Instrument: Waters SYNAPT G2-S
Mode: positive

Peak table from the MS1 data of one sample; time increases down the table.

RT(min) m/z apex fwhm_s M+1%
10.00 242.847 3.9e2 125 -
10.00 172.152 3.0e2 98 -
10.06 472.809 1.0e3 25 -
10.06 268.849 1.0e3 92 -
10.06 216.128 6.7e2 52 -
10.06 164.118 6.1e2 40 -
10.06 449.197 5.2e2 186 -
10.06 427.207 3.8e2 40 -
10.06 377.178 3.7e2 37 -
10.06 524.821 3.2e2 25 -
10.14 466.316 1.3e3 20 -
10.14 455.330 4.1e2 33 -
10.14 153.113 3.9e2 228 -
10.14 703.545 3.9e2 33 -
10.14 329.193 3.5e2 45 -
10.14 312.362 2.4e2 28 -
10.19 320.863 7.9e2 85 -
10.19 177.113 6.3e2 60 -
10.19 259.093 3.4e2 64 -
10.19 184.111 3.1e2 25 -
10.19 161.107 2.9e2 53 -
10.19 221.161 2.4e2 36 -
10.27 215.089 8.6e2 217 -
10.27 136.021 6.6e2 90 -
10.27 385.233 5.5e2 48 -
10.27 780.137 5.0e2 32 -
10.27 362.150 5.0e2 23 -
10.27 151.123 4.8e2 189 -
10.27 702.862 4.7e2 73 -
10.27 284.330 3.6e2 33 -
10.27 495.329 3.0e2 28 -
10.27 333.332 2.5e2 20 -
10.33 427.336 1.6e3 28 -
10.33 565.382 1.2e3 25 -
10.33 471.364 1.2e3 25 -
10.33 150.127 6.0e2 28 -
10.33 333.150 4.7e2 96 -
10.33 262.179 4.3e2 218 -
10.33 126.077 3.9e2 41 -
10.33 174.090 3.2e2 40 -
